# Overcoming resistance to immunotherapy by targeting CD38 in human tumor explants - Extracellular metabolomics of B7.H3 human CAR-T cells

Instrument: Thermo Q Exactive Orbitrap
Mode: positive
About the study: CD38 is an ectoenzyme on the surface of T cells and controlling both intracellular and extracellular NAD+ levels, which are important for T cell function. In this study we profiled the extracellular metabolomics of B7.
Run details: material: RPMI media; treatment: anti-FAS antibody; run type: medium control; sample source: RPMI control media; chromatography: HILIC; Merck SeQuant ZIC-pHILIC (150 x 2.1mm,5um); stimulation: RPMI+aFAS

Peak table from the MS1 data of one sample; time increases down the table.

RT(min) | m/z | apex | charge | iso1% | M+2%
1.79 | 397.201 | 1.2e6 | - | - | -
1.79 | 378.264 | 1.0e6 | - | - | -
1.79 | 380.280 | 9.2e5 | 1 | 24 | -
1.79 | 345.242 | 7.0e5 | - | - | -
1.79 | 415.241 | 6.6e5 | - | - | -
1.79 | 385.235 | 5.3e5 | - | - | -
1.79 | 354.264 | 4.6e5 | - | - | -
1.79 | 299.149 | 4.5e5 | - | - | -
1.79 | 353.079 | 3.2e5 | - | - | -
1.79 | 353.267 | 3.0e5 | - | - | -
1.81 | 536.213 | 2.4e6 | 1 | 34 | -
1.81 | 458.235 | 1.7e6 | 1 | 23 | -
1.81 | 484.191 | 1.5e6 | 1 | 31 | -
1.81 | 441.208 | 1.5e6 | 1 | 30 | -
1.81 | 453.168 | 1.3e6 | 1 | 33 | -
1.81 | 327.232 | 1.3e6 | 1 | 25 | -
1.81 | 343.227 | 1.1e6 | 1 | 26 | -
1.81 | 295.118 | 1.1e6 | - | - | -
1.81 | 570.356 | 1.0e6 | 1 | 30 | -
1.81 | 329.005 | 1.0e6 | - | - | -
1.81 | 367.246 | 1.0e6 | - | - | -
1.81 | 473.265 | 9.4e5 | 1 | 35 | -
1.81 | 383.219 | 9.0e5 | 1 | 23 | -
1.81 | 297.242 | 8.5e5 | - | - | -
1.81 | 596.365 | 8.2e5 | - | - | -
1.81 | 282.142 | 8.2e5 | - | - | -
1.81 | 535.217 | 7.5e5 | - | - | -
1.81 | 418.220 | 7.5e5 | - | - | -
1.81 | 415.183 | 7.3e5 | - | - | -
1.81 | 325.216 | 7.0e5 | - | - | -
1.81 | 301.216 | 6.8e5 | - | - | -
1.81 | 328.256 | 6.8e5 | - | - | -
1.81 | 303.232 | 6.2e5 | - | - | -
1.81 | 415.189 | 5.1e5 | - | - | -
1.81 | 136.087 | 5.0e5 | - | - | -
1.81 | 431.161 | 4.8e5 | - | - | -
1.81 | 304.176 | 4.7e5 | - | - | -
1.81 | 220.170 | 4.4e5 | - | - | -
1.81 | 510.356 | 4.4e5 | - | - | -
1.81 | 404.219 | 4.1e5 | - | - | -
1.81 | 159.065 | 3.9e5 | - | - | -
1.81 | 435.249 | 3.6e5 | - | - | -
1.81 | 415.235 | 3.5e5 | - | - | -
1.81 | 299.258 | 3.3e5 | - | - | -
1.81 | 331.003 | 3.2e5 | - | - | -
1.81 | 624.396 | 3.0e5 | - | - | -
1.81 | 395.293 | 3.0e5 | - | - | -
1.81 | 485.269 | 2.9e5 | - | - | -
1.81 | 488.285 | 2.6e5 | - | - | -
1.82 | 105.034 | 1.5e6 | - | - | -
1.82 | 460.270 | 1.4e6 | 1 | 28 | -
1.82 | 327.008 | 1.1e6 | - | - | -
1.82 | 359.221 | 7.8e5 | 1 | 35 | -
1.82 | 319.227 | 7.4e5 | - | - | -
1.82 | 457.239 | 7.3e5 | - | - | -
1.82 | 519.186 | 6.6e5 | - | - | -
1.82 | 330.264 | 5.1e5 | - | - | -
1.82 | 321.242 | 4.8e5 | - | - | -
1.82 | 369.263 | 4.8e5 | - | - | -
1.82 | 267.196 | 4.4e5 | - | - | -
1.82 | 483.251 | 4.3e5 | - | - | -
1.82 | 440.213 | 4.3e5 | - | - | -
1.82 | 271.227 | 4.3e5 | - | - | -
1.82 | 341.232 | 4.0e5 | - | - | -
1.82 | 356.279 | 3.1e5 | - | - | -
1.82 | 396.202 | 2.9e5 | - | - | -
1.82 | 98.984 | 2.6e5 | - | - | -
1.84 | 345.275 | 2.2e6 | 1 | 19 | -
1.84 | 351.180 | 1.3e6 | - | - | -
1.84 | 518.276 | 7.5e5 | 1 | 25 | -
1.84 | 384.296 | 6.9e5 | - | - | -
1.84 | 335.221 | 6.7e5 | - | - | -
1.84 | 337.236 | 6.3e5 | - | - | -
1.84 | 476.278 | 5.9e5 | - | - | -
1.84 | 361.237 | 5.9e5 | - | - | -
1.84 | 243.183 | 5.7e5 | - | - | -
1.84 | 147.040 | 5.2e5 | - | - | -
1.84 | 276.196 | 5.1e5 | - | - | -
1.84 | 341.211 | 5.0e5 | - | - | -
1.84 | 546.356 | 4.9e5 | - | - | -
1.84 | 171.138 | 4.8e5 | - | - | -
1.84 | 442.338 | 4.3e5 | - | - | -
1.84 | 396.274 | 4.3e5 | - | - | -
1.84 | 357.206 | 4.2e5 | - | - | -
1.84 | 398.204 | 4.1e5 | - | - | -
1.84 | 367.269 | 3.7e5 | - | - | -
1.84 | 329.269 | 3.5e5 | - | - | -
1.84 | 383.095 | 3.4e5 | - | - | -
1.84 | 117.070 | 3.4e5 | - | - | -
1.84 | 293.196 | 3.3e5 | - | - | -
1.84 | 315.253 | 2.9e5 | - | - | -
1.84 | 379.212 | 2.8e5 | - | - | -
1.84 | 280.137 | 2.8e5 | - | - | -
1.84 | 502.279 | 2.7e5 | - | - | -
1.84 | 365.196 | 2.7e5 | - | - | -
1.86 | 106.014 | 2.8e6 | - | - | -
1.86 | 162.076 | 2.2e6 | - | - | -
1.86 | 316.212 | 1.6e6 | - | - | -
1.86 | 568.340 | 7.0e5 | 1 | 39 | -
1.86 | 459.252 | 6.0e5 | - | - | -
1.86 | 101.060 | 6.0e5 | - | - | -
1.86 | 279.232 | 5.0e5 | - | - | -
1.86 | 377.231 | 4.9e5 | - | - | -
1.86 | 240.121 | 4.9e5 | - | - | -
1.86 | 375.216 | 4.4e5 | - | - | -
1.86 | 277.216 | 4.2e5 | - | - | -
1.86 | 320.171 | 3.7e5 | - | - | -
1.86 | 290.171 | 3.7e5 | - | - | -
1.86 | 235.165 | 3.6e5 | - | - | -
1.86 | 195.138 | 3.3e5 | - | - | -
1.86 | 355.063 | 3.3e5 | - | - | -
1.86 | 359.165 | 3.1e5 | - | - | -
1.86 | 181.122 | 2.8e5 | - | - | -
1.86 | 311.222 | 2.8e5 | - | - | -
1.86 | 401.230 | 2.8e5 | - | - | -
1.86 | 279.180 | 2.8e5 | - | - | -
1.88 | 353.230 | 1.3e6 | - | - | -
1.88 | 295.227 | 1.3e6 | 1 | 21 | -
1.88 | 238.180 | 7.2e5 | - | - | -
1.88 | 235.154 | 6.5e5 | - | - | -
1.88 | 296.132 | 5.8e5 | - | - | -
1.88 | 379.249 | 5.4e5 | - | - | -
1.88 | 423.275 | 4.7e5 | - | - | -
1.88 | 269.211 | 4.5e5 | - | - | -
1.88 | 285.206 | 4.3e5 | - | - | -
1.88 | 123.081 | 3.9e5 | - | - | -
1.88 | 233.175 | 3.7e5 | - | - | -
1.88 | 209.154 | 3.6e5 | - | - | -
1.88 | 401.262 | 3.4e5 | - | - | -
1.88 | 211.169 | 3.2e5 | - | - | -
1.88 | 437.267 | 3.1e5 | - | - | -
1.88 | 333.206 | 3.1e5 | - | - | -
1.88 | 225.149 | 2.9e5 | - | - | -
1.90 | 192.139 | 2.7e6 | - | - | -
1.90 | 309.227 | 1.2e6 | - | - | -
1.90 | 239.128 | 9.8e5 | - | - | -
1.90 | 191.164 | 9.0e5 | - | - | -
1.90 | 390.071 | 7.2e5 | - | - | -
1.90 | 167.107 | 5.3e5 | - | - | -
1.90 | 495.328 | 4.2e5 | - | - | -
1.90 | 219.123 | 3.8e5 | - | - | -
1.90 | 398.290 | 3.7e5 | - | - | -
1.90 | 139.112 | 3.2e5 | - | - | -
1.90 | 193.159 | 3.2e5 | - | - | -
1.90 | 214.180 | 2.8e5 | - | - | -
1.92 | 331.248 | 1.5e6 | - | - | -
1.92 | 113.060 | 1.4e6 | - | - | -
1.92 | 565.363 | 8.9e5 | - | - | -
1.92 | 451.319 | 4.4e5 | - | - | -
1.92 | 391.225 | 3.7e5 | - | - | -
1.94 | 251.185 | 2.7e6 | - | - | -
1.94 | 464.283 | 1.6e6 | 1 | 44 | -
1.94 | 500.305 | 9.7e5 | - | - | -
1.94 | 86.097 | 4.9e5 | - | - | -
1.96 | 517.331 | 2.4e6 | 1 | 35 | -
1.96 | 380.164 | 2.3e6 | - | - | -
1.96 | 494.325 | 2.3e6 | - | - | -
1.96 | 652.412 | 1.5e6 | 1 | 38 | -
1.96 | 482.294 | 9.8e5 | - | - | -
1.96 | 349.122 | 8.8e5 | - | - | -
1.96 | 75.026 | 4.7e5 | - | - | -
1.98 | 398.115 | 3.0e6 | 1 | 22 | -
1.98 | 198.053 | 2.3e6 | - | - | -
1.98 | 608.386 | 2.1e6 | 1 | 40 | -
1.98 | 100.022 | 1.4e6 | - | - | -
1.98 | 696.438 | 1.0e6 | - | - | -
1.98 | 115.036 | 9.1e5 | - | - | -
1.98 | 163.133 | 7.9e5 | - | - | -
2.00 | 76.798 | 3.0e6 | - | - | -
2.00 | 393.160 | 2.6e6 | - | - | -
2.00 | 210.149 | 2.5e6 | - | - | -
2.00 | 505.212 | 1.8e6 | - | - | -
2.00 | 510.170 | 1.7e6 | - | - | -
2.00 | 217.064 | 1.6e6 | - | - | -
2.00 | 120.081 | 1.6e6 | - | - | -
2.00 | 313.098 | 1.2e6 | - | - | -
2.00 | 182.025 | 1.2e6 | - | - | -
2.00 | 366.148 | 8.9e5 | - | - | -
2.00 | 76.909 | 7.5e5 | - | - | -
2.00 | 289.100 | 7.5e5 | - | - | -
2.00 | 713.170 | 7.3e5 | - | - | -
2.00 | 76.908 | 5.6e5 | - | - | -
2.02 | 494.142 | 3.0e6 | - | - | -
2.02 | 669.205 | 2.7e6 | 1 | 39 | -
2.02 | 83.775 | 1.9e6 | - | - | -
2.02 | 230.248 | 1.5e6 | - | - | -
2.02 | 87.026 | 1.3e6 | - | - | -
2.02 | 76.797 | 1.2e6 | - | - | -
2.02 | 130.065 | 9.1e5 | - | - | -
2.02 | 468.309 | 8.7e5 | - | - | -
2.04 | 177.068 | 2.6e6 | - | - | -
2.05 | 160.032 | 2.0e6 | - | - | -
2.05 | 110.071 | 1.7e6 | - | - | -
2.05 | 240.232 | 1.5e6 | - | - | -
2.05 | 176.007 | 1.3e6 | - | - | -
2.05 | 393.209 | 8.6e5 | - | - | -
2.07 | 263.121 | 1.3e6 | - | - | -
2.07 | 760.584 | 7.7e5 | - | - | -
2.09 | 353.048 | 2.7e6 | 1 | 23 | -
2.09 | 367.176 | 2.2e6 | - | - | -
2.09 | 128.053 | 2.0e6 | - | - | -
2.09 | 174.059 | 2.0e6 | - | - | -
2.09 | 329.093 | 1.8e6 | - | - | -
2.09 | 665.208 | 1.3e6 | - | - | -
2.09 | 371.228 | 9.5e5 | - | - | -
2.09 | 231.149 | 9.0e5 | - | - | -
2.09 | 467.348 | 5.8e5 | - | - | -
2.09 | 177.103 | 5.3e5 | - | - | -
2.11 | 193.144 | 2.9e6 | - | - | -
2.11 | 226.180 | 2.6e6 | - | - | -
2.11 | 432.311 | 2.0e6 | - | - | -
2.11 | 450.322 | 1.8e6 | 1 | 39 | -
2.11 | 244.191 | 1.6e6 | - | - | -
2.11 | 347.083 | 1.5e6 | - | - | -
2.11 | 617.246 | 8.6e5 | - | - | -
2.11 | 415.304 | 6.8e5 | - | - | -
2.11 | 295.227 | 6.5e5 | - | - | -
2.11 | 375.099 | 6.2e5 | - | - | -
2.11 | 349.258 | 6.0e5 | - | - | -
2.13 | 414.301 | 1.5e6 | - | - | -
2.13 | 368.095 | 6.4e5 | - | - | -
2.13 | 267.159 | 5.5e5 | - | - | -
2.13 | 117.091 | 5.1e5 | - | - | -
2.15 | 135.102 | 2.3e6 | - | - | -
2.15 | 253.144 | 2.0e6 | - | - | -
2.15 | 533.327 | 1.3e6 | - | - | -
2.15 | 187.144 | 1.2e6 | - | - | -
2.15 | 211.144 | 7.0e5 | - | - | -
2.15 | 449.136 | 6.8e5 | - | - | -
2.15 | 364.133 | 5.9e5 | - | - | -
2.15 | 381.168 | 5.5e5 | - | - | -
2.15 | 255.050 | 4.8e5 | - | - | -
2.15 | 230.175 | 4.6e5 | - | - | -
2.17 | 339.155 | 1.8e6 | 1 | 18 | -
2.17 | 321.091 | 1.7e6 | - | - | -
2.17 | 233.124 | 1.2e6 | - | - | -
2.17 | 212.165 | 1.1e6 | - | - | -
2.17 | 315.264 | 9.4e5 | - | - | -
2.17 | 155.118 | 9.0e5 | - | - | -
2.17 | 534.313 | 9.0e5 | - | - | -
2.17 | 109.101 | 7.3e5 | - | - | -
2.17 | 249.135 | 7.2e5 | - | - | -
2.17 | 368.127 | 7.0e5 | - | - | -
2.17 | 293.149 | 5.1e5 | - | - | -
2.17 | 316.248 | 5.0e5 | - | - | -
2.17 | 578.339 | 4.1e5 | - | - | -
2.17 | 245.186 | 3.8e5 | - | - | -
2.17 | 275.139 | 3.5e5 | - | - | -
2.17 | 126.092 | 2.9e5 | - | - | -
2.17 | 251.176 | 2.9e5 | - | - | -
2.17 | 315.133 | 2.8e5 | - | - | -
2.17 | 273.091 | 2.7e5 | - | - | -
2.19 | 466.201 | 2.4e6 | 1 | 25 | -
2.19 | 212.101 | 1.8e6 | - | - | -
2.19 | 490.287 | 1.5e6 | - | - | -
2.19 | 466.317 | 1.3e6 | - | - | -
2.19 | 229.155 | 9.7e5 | - | - | -
2.19 | 135.081 | 8.6e5 | - | - | -
2.19 | 299.149 | 8.4e5 | - | - | -
2.19 | 510.320 | 7.2e5 | - | - | -
2.19 | 154.123 | 6.7e5 | - | - | -
2.19 | 453.344 | 6.3e5 | - | - | -
2.19 | 293.095 | 6.1e5 | - | - | -
2.19 | 235.054 | 5.7e5 | - | - | -
2.19 | 373.082 | 5.6e5 | - | - | -
2.19 | 297.102 | 5.0e5 | - | - | -
2.19 | 193.134 | 4.3e5 | - | - | -
2.19 | 258.170 | 4.2e5 | - | - | -
2.19 | 255.159 | 3.6e5 | - | - | -
2.19 | 208.061 | 3.4e5 | - | - | -
2.19 | 185.118 | 2.9e5 | - | - | -
2.21 | 545.208 | 2.9e6 | 1 | 31 | -
2.21 | 374.115 | 2.7e6 | 1 | 18 | -
2.21 | 446.260 | 2.2e6 | - | - | -
2.21 | 274.107 | 2.1e6 | 1 | 21 | -
2.21 | 174.149 | 2.1e6 | - | - | -
2.21 | 305.157 | 1.5e6 | - | - | -
2.21 | 281.096 | 1.5e6 | - | - | -
2.21 | 261.131 | 1.3e6 | - | - | -
2.21 | 288.217 | 1.0e6 | - | - | -
2.21 | 566.137 | 1.0e6 | - | - | -
2.21 | 287.233 | 9.3e5 | - | - | -
2.21 | 262.151 | 9.0e5 | - | - | -
2.21 | 200.146 | 8.8e5 | - | - | -
2.21 | 116.071 | 8.7e5 | - | - | -
2.21 | 347.104 | 8.1e5 | - | - | -
2.21 | 162.076 | 7.8e5 | - | - | -
2.21 | 222.113 | 7.7e5 | - | - | -
2.21 | 302.233 | 7.4e5 | - | - | -
2.21 | 264.108 | 6.5e5 | - | - | -
2.21 | 340.260 | 6.3e5 | - | - | -
2.21 | 167.107 | 6.2e5 | - | - | -
2.21 | 300.217 | 5.5e5 | - | - | -
2.21 | 291.134 | 5.2e5 | - | - | -
2.21 | 198.113 | 4.9e5 | - | - | -
2.21 | 255.107 | 4.7e5 | - | - | -
2.21 | 183.077 | 4.6e5 | - | - | -
2.21 | 198.149 | 4.5e5 | - | - | -
2.21 | 631.244 | 4.4e5 | - | - | -
2.21 | 200.128 | 4.3e5 | - | - | -
2.21 | 184.170 | 4.2e5 | - | - | -
2.21 | 396.154 | 3.8e5 | - | - | -
2.21 | 271.165 | 3.7e5 | - | - | -
2.21 | 231.171 | 3.4e5 | - | - | -
2.21 | 225.124 | 3.1e5 | - | - | -
2.21 | 200.165 | 3.0e5 | - | - | -
2.21 | 341.171 | 2.7e5 | - | - | -
2.21 | 212.128 | 2.6e5 | - | - | -
2.23 | 156.077 | 3.1e6 | - | - | -
2.23 | 115.087 | 3.1e6 | - | - | -
2.23 | 150.103 | 3.0e6 | - | - | -
2.23 | 125.071 | 3.0e6 | - | - | -
2.23 | 138.066 | 3.0e6 | - | - | -
2.23 | 102.066 | 2.9e6 | - | - | -
2.23 | 191.093 | 2.9e6 | - | - | -
2.23 | 165.077 | 2.8e6 | - | - | -
2.23 | 207.124 | 2.8e6 | - | - | -
2.23 | 177.113 | 2.8e6 | - | - | -
2.23 | 141.077 | 2.8e6 | - | - | -
2.23 | 232.119 | 2.8e6 | - | - | -
2.23 | 164.093 | 2.8e6 | - | - | -
2.23 | 176.093 | 2.6e6 | - | - | -
2.23 | 197.104 | 2.6e6 | - | - | -
2.23 | 126.103 | 2.6e6 | - | - | -
2.23 | 113.071 | 2.6e6 | - | - | -
2.23 | 111.092 | 2.6e6 | - | - | -
2.23 | 164.082 | 2.5e6 | - | - | -
2.23 | 138.103 | 2.5e6 | - | - | -
2.23 | 127.087 | 2.4e6 | - | - | -
2.23 | 184.108 | 2.4e6 | - | - | -
2.23 | 393.159 | 2.4e6 | - | - | -
2.23 | 209.104 | 2.4e6 | - | - | -
2.23 | 165.114 | 2.3e6 | - | - | -
2.23 | 148.087 | 2.3e6 | - | - | -
2.23 | 117.066 | 2.2e6 | - | - | -
2.23 | 125.082 | 2.2e6 | - | - | -
2.23 | 128.082 | 2.2e6 | - | - | -
2.23 | 188.093 | 2.1e6 | - | - | -
2.23 | 218.104 | 2.1e6 | - | - | -
2.23 | 216.124 | 1.9e6 | - | - | -
2.23 | 178.098 | 1.9e6 | - | - | -
2.23 | 195.088 | 1.9e6 | - | - | -
2.23 | 182.093 | 1.9e6 | - | - | -
2.23 | 114.066 | 1.8e6 | - | - | -
2.23 | 158.093 | 1.8e6 | - | - | -
2.23 | 142.061 | 1.7e6 | - | - | -
2.23 | 139.087 | 1.6e6 | - | - | -
2.23 | 143.082 | 1.6e6 | - | - | -
2.23 | 168.077 | 1.5e6 | - | - | -
2.23 | 244.119 | 1.5e6 | - | - | -
2.23 | 214.109 | 1.4e6 | - | - | -
2.23 | 111.055 | 1.4e6 | - | - | -
2.23 | 95.060 | 1.3e6 | - | - | -
2.23 | 235.132 | 1.3e6 | - | - | -
2.23 | 234.077 | 1.3e6 | - | - | -
2.23 | 99.055 | 1.2e6 | - | - | -
2.23 | 228.124 | 1.2e6 | - | - | -
2.23 | 152.093 | 1.1e6 | - | - | -
2.23 | 128.954 | 1.0e6 | - | - | -
2.23 | 109.076 | 1.0e6 | - | - | -
2.23 | 123.055 | 9.3e5 | - | - | -
2.23 | 284.133 | 9.3e5 | - | - | -
2.23 | 157.097 | 9.1e5 | - | - | -
2.23 | 227.103 | 9.1e5 | - | - | -
2.23 | 274.201 | 8.9e5 | - | - | -
2.23 | 476.093 | 8.3e5 | - | - | -
2.23 | 234.098 | 8.2e5 | - | - | -
2.23 | 155.082 | 7.9e5 | - | - | -
2.23 | 153.102 | 7.8e5 | - | - | -
2.23 | 114.055 | 7.4e5 | - | - | -
2.23 | 230.139 | 7.2e5 | - | - | -
2.23 | 257.150 | 7.2e5 | - | - | -
2.23 | 194.085 | 6.8e5 | - | - | -
2.23 | 218.140 | 6.6e5 | - | - | -
2.23 | 231.124 | 6.4e5 | - | - | -
2.23 | 321.131 | 6.2e5 | - | - | -
2.23 | 265.130 | 5.9e5 | - | - | -
2.23 | 172.116 | 5.5e5 | - | - | -
2.23 | 279.159 | 4.8e5 | - | - | -
2.23 | 125.108 | 4.8e5 | - | - | -
2.23 | 117.102 | 4.5e5 | - | - | -
2.23 | 159.113 | 4.5e5 | - | - | -
2.23 | 253.130 | 4.5e5 | - | - | -
2.23 | 156.102 | 4.3e5 | - | - | -
2.25 | 358.207 | 1.3e6 | - | - | -
2.25 | 261.121 | 5.6e5 | - | - | -
2.25 | 383.227 | 3.7e5 | - | - | -
2.25 | 260.140 | 2.9e5 | - | - | -
2.26 | 158.081 | 7.4e5 | - | - | -
2.26 | 128.107 | 6.3e5 | - | - | -
2.28 | 155.107 | 5.1e5 | - | - | -
2.28 | 272.113 | 3.0e5 | - | - | -
2.30 | 274.092 | 7.4e5 | - | - | -
2.30 | 186.113 | 6.9e5 | - | - | -
2.30 | 174.113 | 5.7e5 | - | - | -
2.30 | 200.056 | 3.1e5 | - | - | -
2.32 | 212.150 | 1.4e6 | - | - | -
2.32 | 159.092 | 1.0e6 | - | - | -
2.32 | 166.050 | 9.9e5 | - | - | -
2.32 | 139.123 | 4.7e5 | - | - | -
